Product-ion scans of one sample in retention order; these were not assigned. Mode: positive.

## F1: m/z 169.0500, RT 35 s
82.014 5.1
86.993 4.6
100.024 15.7
105.004 5.3
110.009 15.6
118.035 7.6
128.019 100.0
134.060 2.2
136.046 1.5
146.030 22.9
151.036 3.2
152.071 13.2
164.040 1.4

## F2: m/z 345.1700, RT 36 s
80.948 13.1
82.945 4.1
96.922 2.1
98.919 3.4
112.896 4.9
118.875 0.9
164.921 46.8
166.916 12.2
170.990 1.2
180.895 1.6
211.835 0.9
224.876 9.6
284.830 0.9
306.852 10.4
308.849 1.7
345.168 100.0

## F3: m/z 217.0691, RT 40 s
77.009 1.2
82.014 7.4
82.945 1.5
86.060 2.9
100.024 16.6
101.023 1.2
111.044 1.4
114.040 6.0
116.071 2.8
118.035 3.4
119.034 1.2
122.960 1.3
129.018 9.4
132.051 1.6
140.970 4.8
143.034 2.4
145.976 4.5
152.970 1.4
155.034 1.7
158.081 1.1
158.981 2.6
163.987 100.0
170.981 6.1
175.986 1.8
181.997 48.4
187.002 2.5
188.992 5.5
193.997 85.3
212.008 54.4
217.069 30.8

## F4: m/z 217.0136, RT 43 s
77.009 1.4
82.014 7.1
100.024 15.0
107.032 2.8
114.040 6.1
118.035 2.6
122.959 1.2
129.018 4.5
132.051 1.4
140.970 4.8
143.034 1.5
145.976 4.7
152.970 1.4
154.019 2.8
158.981 2.9
163.987 100.0
170.981 5.7
175.986 1.9
181.997 45.8
187.003 2.8
188.992 5.0
193.997 91.8
212.008 54.7
217.013 4.1

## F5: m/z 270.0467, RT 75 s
84.044 1.8
84.081 3.7
88.021 1.1
97.028 2.5
98.036 2.1
99.044 1.1
102.967 100.0
114.055 3.0
116.071 4.0
120.012 15.1
120.081 1.1
124.039 3.9
126.092 7.1
128.071 1.8
134.027 3.5
134.060 2.4
134.994 2.0
149.027 1.7
152.072 2.1
155.034 3.3
162.988 28.5
169.098 4.9
170.094 2.0
180.066 8.5
180.999 38.8
192.066 1.7
193.069 3.6
207.016 3.2
224.056 37.7
224.130 1.5
252.142 1.6
252.165 1.8
270.050 11.6

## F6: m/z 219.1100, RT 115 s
81.034 2.5
84.081 3.7
85.029 2.4
86.097 3.3
95.049 2.6
98.061 3.2
99.044 3.4
99.064 4.9
112.992 2.5
117.074 3.3
120.081 2.4
131.054 6.4
131.086 3.1
133.018 3.5
141.001 2.9
145.101 3.8
153.053 4.8
154.056 5.5
155.060 3.5
155.081 5.4
156.089 5.0
159.083 3.2
159.116 2.6
160.076 21.2
162.055 100.0
172.134 4.2
173.097 3.4
173.137 21.1
175.088 3.0
189.043 5.1
191.055 11.6
191.067 6.8
201.067 4.9
201.105 7.1
201.131 4.9
202.087 18.8

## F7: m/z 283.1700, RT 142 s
84.045 2.0
84.081 6.3
86.097 3.6
89.060 3.1
107.049 2.6
120.081 2.1
128.071 2.0
129.102 3.1
136.062 4.3
137.066 6.0
138.069 7.0
162.041 3.3
163.045 3.3
164.048 7.7
165.079 3.4
167.118 2.3
178.086 1.9
180.066 4.4
184.117 2.8
194.104 2.4
195.112 7.0
195.127 2.0
196.117 6.6
209.129 59.4
223.109 5.8
223.145 6.2
224.111 4.3
224.152 100.0
253.119 11.4
265.118 3.9
265.162 3.4
268.142 15.2

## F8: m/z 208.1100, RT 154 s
84.960 1.0
118.065 1.1
119.069 1.5
120.072 2.6
121.075 4.7
135.091 2.6
146.088 3.3
147.064 12.4
147.091 9.1
148.067 18.7
149.070 46.0
161.099 1.9
162.102 5.9
173.070 4.2
190.088 1.6
190.123 2.4
191.081 100.0

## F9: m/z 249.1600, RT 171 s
188.094 4.3
203.118 6.0
216.090 8.3
231.113 100.0
249.157 64.4

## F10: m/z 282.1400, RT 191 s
75.064 2.2
76.067 3.4
77.070 1.0
84.081 2.2
86.097 2.1
107.049 1.2
113.024 1.1
136.061 1.1
137.066 1.1
138.069 1.5
147.092 68.8
148.095 81.0
149.099 85.8
150.102 100.0
162.055 6.4
165.066 2.6
166.071 2.3
167.072 2.3
189.060 2.2
190.063 8.8
190.086 3.7
204.102 2.1
221.087 1.1
222.075 10.7
222.151 1.1
232.097 1.3
236.128 1.8
238.146 2.1
250.069 8.1
250.108 1.3
264.123 13.8
282.139 24.3

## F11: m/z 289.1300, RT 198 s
181.076 1.0
182.084 2.5
197.107 5.3
210.079 3.3
225.102 3.8
243.113 2.8
245.129 21.4
253.097 2.3
271.108 100.0

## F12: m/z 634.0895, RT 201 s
84.045 2.6
84.081 3.4
86.097 3.4
116.070 1.4
129.102 3.3
217.043 12.2
245.039 19.1
246.044 1.2
259.921 1.6
262.012 1.6
262.041 49.9
263.048 13.7
264.045 1.5
304.111 1.5
322.122 4.8
323.955 2.9
324.962 3.0
325.955 42.7
326.962 28.4
343.965 4.3
386.037 1.2
401.039 1.0
402.044 1.3
403.039 65.0
404.046 5.9
495.006 3.3
513.015 7.1
590.101 100.0
634.091 6.4

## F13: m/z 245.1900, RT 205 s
85.040 3.2
86.097 100.0
132.102 2.4
184.100 4.0
185.045 1.9
199.123 3.4
199.181 1.0
201.139 6.0
212.094 1.3
213.074 1.5
227.057 1.8
227.118 23.7
245.186 3.9

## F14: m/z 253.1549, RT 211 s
82.065 38.1
83.049 1.4
84.045 1.0
84.081 1.8
86.097 4.3
87.100 1.2
100.076 12.8
105.070 1.1
107.049 1.4
112.076 1.3
115.076 20.4
119.086 1.3
122.060 6.2
123.081 0.9
124.076 0.9
133.102 0.9
139.087 2.0
140.071 4.5
147.045 0.9
147.081 1.6
147.117 1.1
161.097 1.1
165.092 1.1
166.100 1.5
174.068 0.9
175.072 5.8
175.113 0.9
176.108 1.4
193.099 1.1
193.135 1.7
207.151 1.9
221.097 3.7
221.129 48.6
235.111 1.1
235.150 1.7
253.157 100.0

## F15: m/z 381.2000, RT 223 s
86.096 2.3
99.044 1.3
107.049 1.5
136.112 1.3
138.091 1.6
162.076 2.0
174.093 1.4
214.110 5.0
215.118 4.2
216.089 1.3
227.082 1.9
228.087 4.4
240.126 9.6
241.097 2.4
241.134 8.6
242.105 41.1
243.089 2.3
243.113 30.8
243.148 1.8
244.091 7.8
245.094 14.8
245.128 5.9
246.097 14.9
247.101 20.1
255.113 3.4
271.144 5.9
273.123 28.2
274.107 1.7
275.160 1.5
289.154 69.9
291.134 100.0
320.137 1.3
321.181 54.5
349.176 13.1
363.150 3.8
381.202 3.0

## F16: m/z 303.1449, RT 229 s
84.044 1.7
84.081 3.6
86.097 5.7
87.100 1.7
88.039 2.6
107.049 2.5
120.081 2.2
130.062 6.4
136.076 3.5
137.080 1.7
152.035 6.1
152.057 6.5
159.092 5.9
160.076 16.0
165.055 1.7
170.060 9.4
174.092 10.8
184.087 13.4
195.087 2.1
196.091 1.7
197.094 1.8
201.103 8.4
202.086 89.9
212.070 2.8
219.114 2.2
226.097 2.0
227.118 4.4
229.099 4.2
244.110 22.1
246.003 2.6
271.108 3.2
271.141 1.7
285.087 7.2
285.124 2.6
286.119 16.2
303.142 100.0

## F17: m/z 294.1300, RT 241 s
84.081 2.0
86.097 2.6
101.060 1.2
107.049 2.4
115.076 1.0
120.081 1.1
129.102 1.4
160.076 2.3
161.084 2.7
174.091 2.6
185.081 1.1
188.071 22.3
189.079 3.7
202.086 5.1
230.081 8.4
234.112 2.9
248.971 2.3
262.107 100.0
276.119 1.3
276.165 1.1
294.134 20.4

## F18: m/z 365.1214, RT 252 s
84.044 1.5
84.081 2.8
86.097 3.7
107.049 2.5
120.081 1.5
122.060 1.5
136.076 1.8
148.076 4.0
166.086 4.7
182.081 2.6
194.081 10.1
239.069 3.4
241.097 2.1
245.093 9.9
247.108 1.5
259.106 2.2
263.103 7.3
271.094 24.6
273.089 2.3
273.121 2.0
283.058 100.0
287.102 6.4
287.137 4.4
291.097 3.4
301.115 2.6
305.113 27.4
305.146 1.7
315.088 6.1
315.134 3.3
319.164 1.7
323.124 9.1
333.102 13.0
333.145 8.6
333.186 2.3
347.117 3.5
347.158 3.8

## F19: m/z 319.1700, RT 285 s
122.060 5.6
124.076 1.1
129.018 2.1
136.076 3.6
163.087 1.2
164.071 4.2
185.081 1.1
242.118 7.2
245.129 3.9
259.144 11.2
270.113 8.3
287.139 100.0

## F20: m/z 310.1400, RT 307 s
79.055 1.2
80.058 1.3
81.061 1.5
81.070 1.2
82.073 1.3
83.077 1.3
97.101 1.9
98.105 4.3
99.108 5.2
100.111 2.9
102.055 1.1
107.049 1.6
125.096 33.0
126.022 3.4
126.100 78.4
127.025 1.7
127.103 100.0
128.106 98.1
154.123 2.3
155.126 11.4
156.130 19.2
157.133 20.2
159.066 2.0
176.092 1.3
182.118 3.7
183.044 1.1
183.121 22.4
184.125 40.9
185.128 77.9
187.097 2.2
216.085 1.8
278.103 1.4
292.129 2.5

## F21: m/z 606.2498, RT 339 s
84.081 3.2
86.097 7.0
95.049 1.6
107.050 4.8
116.071 2.4
120.081 2.5
166.086 2.5
185.082 1.6
189.103 52.3
190.111 9.3
191.119 1.7
194.082 3.6
231.101 1.5
236.091 5.4
243.151 4.7
268.119 3.5
285.095 7.6
286.100 4.2
289.155 11.6
296.153 4.5
297.160 8.0
315.133 2.8
343.137 42.1
344.141 47.9
350.177 6.4
351.172 3.9
359.126 2.8
365.187 3.1
371.197 6.2
393.182 8.4
421.176 4.8
425.207 10.7
435.190 1.6
453.202 5.4
485.229 100.0
574.253 2.9

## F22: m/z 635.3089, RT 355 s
86.096 1.4
89.059 0.9
107.048 1.9
120.080 1.2
122.059 2.1
136.075 0.7
164.071 1.1
196.098 1.0
217.134 0.7
218.141 2.0
231.112 3.1
231.150 23.2
232.121 2.2
245.129 26.3
246.137 4.1
257.129 6.2
259.144 27.5
275.139 4.9
285.125 3.0
286.130 3.4
287.140 0.7
290.163 3.0
301.154 1.7
303.134 10.0
304.142 12.7
305.151 2.2
315.170 0.7
317.149 1.4
318.158 5.6
408.192 8.2
426.203 61.8
496.244 0.6
514.254 4.3
603.278 1.7
617.303 3.9
635.310 100.0

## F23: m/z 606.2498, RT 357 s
189.103 33.6
190.110 8.3
191.119 1.5
230.119 1.4
231.102 2.9
236.092 2.9
243.150 4.4
268.118 1.8
278.103 1.3
296.153 2.0
297.160 4.4
316.178 1.2
339.170 2.5
350.176 8.2
351.171 4.2
365.187 3.1
371.197 6.9
393.182 9.5
421.176 3.5
425.208 12.7
435.194 1.6
453.203 7.4
467.218 1.2
485.229 100.0
499.232 1.3

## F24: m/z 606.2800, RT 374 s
113.060 8.5
189.103 100.0
190.110 23.7
236.092 9.4
296.152 6.6
297.160 12.4
376.134 8.4
407.150 7.8
420.145 18.0
435.146 9.6
449.161 20.9
450.159 12.0
452.174 8.4
465.156 6.7
467.171 6.6
468.167 9.1
478.152 10.7
479.135 12.4
482.185 12.8
484.199 18.8
494.183 29.6
496.161 10.8
510.177 35.6
511.161 12.2
512.194 13.6
524.156 17.7
526.210 9.5
528.189 64.7
538.173 27.1
542.205 52.1
544.220 53.9
556.184 56.2
560.215 10.6
570.199 81.5
588.209 49.3
606.283 89.4

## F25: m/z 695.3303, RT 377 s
239.082 4.9
241.097 26.4
243.113 8.8
245.129 65.9
246.136 4.5
253.098 14.6
255.113 7.9
257.094 6.5
257.129 15.1
259.108 7.5
267.113 5.6
269.129 5.3
271.108 17.5
283.108 5.6
285.124 13.7
299.139 10.0
301.119 9.5
301.155 13.1
303.135 8.3
313.118 13.2
313.155 12.0
315.134 13.5
315.171 26.9
317.150 14.9
318.158 46.0
327.134 22.3
329.150 9.3
331.129 8.3
331.166 5.6
333.145 6.5
613.268 7.2
627.285 8.2
631.277 5.0
645.294 100.0
663.305 38.5
695.333 29.3

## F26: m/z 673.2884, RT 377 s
107.051 1.4
136.079 2.0
138.095 4.0
164.074 2.3
201.103 4.2
230.122 1.0
240.130 2.2
241.137 2.3
254.106 1.4
255.113 26.1
256.123 1.6
257.132 1.9
259.144 3.7
266.143 1.2
269.101 1.7
269.129 26.9
270.137 18.9
271.149 2.1
287.140 7.0
327.135 5.0
328.147 2.9
355.130 5.3
387.155 7.6
609.231 1.7
613.267 2.2
641.261 100.0
673.287 31.9

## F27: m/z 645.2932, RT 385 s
107.049 1.2
231.113 1.2
255.113 1.2
256.121 2.7
269.093 1.6
270.137 1.5
271.109 1.0
271.144 1.5
283.108 1.1
284.116 2.7
285.124 22.1
299.139 17.8
300.147 17.1
539.228 1.4
613.267 100.0
645.294 22.5

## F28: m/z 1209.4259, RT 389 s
125.971 4.8
144.001 5.4
231.101 6.0
244.904 5.0
278.728 4.9
291.134 5.5
315.136 55.6
434.064 6.0
448.155 5.7
483.195 7.3
493.178 24.9
495.160 8.7
509.171 10.0
510.162 7.7
523.157 7.7
525.207 7.2
527.182 36.9
537.168 10.9
541.206 34.4
543.214 30.8
555.179 56.3
569.197 84.7
587.204 100.0
593.004 5.1
605.218 27.9
605.251 29.2
790.362 5.4
934.393 7.3

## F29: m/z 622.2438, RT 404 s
107.049 4.9
113.060 2.8
141.055 2.8
170.064 4.1
171.067 2.7
180.102 3.0
189.091 2.9
231.102 2.8
363.134 4.8
391.166 3.1
409.160 3.1
419.161 5.3
423.191 5.9
429.183 3.2
434.140 2.5
434.197 2.8
438.176 4.2
451.184 10.0
466.168 6.4
470.166 2.5
481.178 3.2
483.196 32.8
493.190 8.4
498.193 8.2
509.169 5.7
511.190 35.0
521.193 10.7
523.154 5.2
525.207 2.8
527.186 19.2
537.168 6.1
541.203 10.2
543.217 100.0
555.181 20.8
569.196 28.0
587.206 33.7

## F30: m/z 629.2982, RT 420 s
107.049 1.2
201.102 3.9
202.110 1.2
240.126 2.4
241.134 2.6
254.106 1.7
255.113 11.0
269.128 22.3
270.136 8.4
327.135 1.2
387.192 1.0
508.215 2.1
509.216 1.1
569.275 2.8
582.245 1.1
597.272 100.0
629.300 24.6

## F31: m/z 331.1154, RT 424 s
91.054 0.7
93.070 0.8
95.049 0.8
95.085 0.7
105.070 1.1
107.049 29.7
107.086 0.8
108.053 3.3
109.056 0.8
110.059 0.8
111.063 1.4
112.066 8.4
119.086 0.8
121.065 0.7
123.081 0.7
131.085 0.9
133.065 0.8
133.101 0.9
135.081 0.7
136.076 0.9
147.081 0.7
151.076 0.7
165.091 0.9
173.096 0.7
185.097 0.8
197.096 0.7
216.126 1.0
221.117 0.7
229.134 16.6
257.128 1.6
271.100 0.9
271.143 3.2
299.138 1.7
303.170 21.6
313.180 1.3
331.116 100.0

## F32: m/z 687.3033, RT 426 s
75.045 2.6
81.070 1.3
84.081 1.7
86.097 2.6
101.060 4.4
107.050 4.6
112.088 1.0
113.091 1.1
152.071 1.3
164.071 1.9
166.087 1.5
180.103 1.2
201.103 4.9
218.079 1.6
223.149 1.0
234.114 4.1
240.127 1.7
241.135 1.3
254.106 1.4
255.113 18.7
266.138 7.7
269.129 28.6
269.157 1.4
270.136 17.7
271.140 1.2
285.125 1.5
294.169 1.6
313.155 5.1
317.152 1.2
371.131 8.3
403.874 1.1
413.209 1.2
445.237 2.6
623.308 4.7
655.277 100.0
687.299 36.2

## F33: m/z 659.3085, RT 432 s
107.049 1.0
231.113 1.4
255.113 2.3
256.121 3.1
269.092 2.3
270.136 2.0
271.110 1.3
271.142 1.2
283.108 1.2
284.116 3.8
285.123 17.8
299.139 25.0
300.147 11.1
599.284 1.0
627.283 100.0
659.310 22.4

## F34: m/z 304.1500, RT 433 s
105.070 1.1
147.044 23.8
149.060 14.2
155.086 2.9
161.060 1.1
173.060 2.2
195.117 2.9
197.096 3.0
197.133 12.5
207.117 2.9
208.088 5.1
223.112 100.0
225.127 41.9
241.122 29.5
251.107 2.2
269.117 55.7
287.128 77.2
304.154 4.0

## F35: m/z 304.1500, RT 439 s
93.070 2.3
105.070 2.3
107.086 2.0
133.065 2.2
135.081 2.1
137.096 4.0
147.044 22.6
149.060 17.2
149.096 3.2
150.092 2.0
151.075 2.4
163.112 1.8
177.092 6.8
191.107 3.8
195.102 3.1
195.118 2.0
197.133 4.8
205.087 3.8
207.117 13.9
208.089 5.3
209.117 4.3
219.102 2.0
223.112 100.0
225.128 17.8
226.131 1.9
227.129 1.8
237.113 7.7
241.123 16.7
243.926 1.8
244.100 1.9
244.933 4.1
255.123 6.9
263.126 1.8
269.117 35.7
272.063 4.9
287.128 84.5

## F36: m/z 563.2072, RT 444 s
81.070 3.4
107.049 7.0
119.086 3.1
161.096 7.4
175.076 3.2
177.092 4.1
178.087 3.6
181.098 3.6
189.091 31.4
201.091 3.2
203.107 5.2
218.119 7.1
223.055 5.7
231.102 40.3
241.086 5.2
243.101 3.6
262.108 13.2
278.085 20.3
286.108 3.3
348.089 4.1
365.149 3.7
393.184 12.2
411.194 8.2
411.290 1.9
421.174 2.0
429.298 5.5
443.183 5.9
453.149 5.4
471.161 7.7
481.143 2.0
499.153 19.8
503.187 6.1
513.176 4.5
531.180 100.0
545.212 7.5
563.209 7.2

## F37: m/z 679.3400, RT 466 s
107.049 4.4
164.071 3.8
227.119 4.0
241.097 30.0
243.114 10.9
245.129 50.9
246.137 4.0
251.119 5.2
253.135 4.1
255.113 36.0
257.129 11.8
279.112 4.9
283.108 9.3
285.124 13.8
286.131 3.7
287.139 7.5
297.123 9.7
299.139 9.3
301.156 9.4
303.137 5.0
311.140 35.0
313.154 14.9
315.134 36.1
315.171 20.5
317.150 13.9
318.158 38.6
319.165 3.8
329.150 11.2
331.167 4.0
370.177 4.7
510.225 20.9
597.274 7.9
615.284 11.7
629.298 11.9
647.309 100.0
679.339 8.9

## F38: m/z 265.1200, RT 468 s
75.044 4.0
107.049 12.2
131.072 3.9
132.075 6.2
145.102 3.1
147.071 3.1
147.099 13.4
148.075 5.2
148.103 7.4
149.051 6.0
157.084 9.7
158.087 7.7
159.091 3.5
159.117 3.0
160.075 8.8
161.079 9.9
163.086 3.5
175.094 88.6
176.098 54.9
177.101 29.7
186.082 37.0
187.086 16.7
187.111 4.5
189.074 5.7
190.076 4.3
191.107 3.2
204.093 100.0
205.096 49.5
205.123 5.1
215.081 3.0
219.138 2.8
223.108 7.8
233.091 7.9
233.118 4.9
247.133 6.1
265.117 63.7

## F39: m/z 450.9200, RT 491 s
79.055 3.3
81.070 3.4
85.065 2.0
91.054 3.5
93.070 1.7
95.050 2.0
97.065 1.8
107.049 15.2
107.086 4.2
109.065 3.6
109.101 1.9
111.044 1.7
115.039 3.3
121.029 4.1
121.066 1.9
121.102 2.0
123.081 3.7
133.101 2.8
145.102 3.0
153.055 3.7
157.102 4.0
159.117 1.7
167.035 4.7
171.118 4.2
253.124 1.8
280.863 100.0
282.863 4.0
291.974 3.5
293.972 5.1
296.841 6.8
330.880 6.4
372.892 5.3
397.275 2.2
400.886 5.4
418.897 4.8
447.348 4.6

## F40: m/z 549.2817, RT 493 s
107.047 2.2
137.068 4.7
165.063 32.6
189.091 8.7
191.079 1.9
197.093 5.7
219.074 1.6
231.102 16.0
306.149 3.5
307.133 4.3
316.137 1.6
324.160 2.6
334.143 4.9
335.138 3.3
338.175 3.1
348.167 2.1
349.155 4.4
352.153 1.8
353.149 1.8
366.171 20.7
367.166 8.1
377.150 8.2
381.181 6.1
395.161 18.7
398.196 3.1
399.193 6.4
409.176 7.0
427.187 42.6
441.202 6.8
453.203 2.7
459.213 100.0
473.228 11.3
485.229 7.7
491.239 39.8
517.256 20.2
549.283 36.7

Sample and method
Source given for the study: environmental samples
Acquired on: Q Exactive
Study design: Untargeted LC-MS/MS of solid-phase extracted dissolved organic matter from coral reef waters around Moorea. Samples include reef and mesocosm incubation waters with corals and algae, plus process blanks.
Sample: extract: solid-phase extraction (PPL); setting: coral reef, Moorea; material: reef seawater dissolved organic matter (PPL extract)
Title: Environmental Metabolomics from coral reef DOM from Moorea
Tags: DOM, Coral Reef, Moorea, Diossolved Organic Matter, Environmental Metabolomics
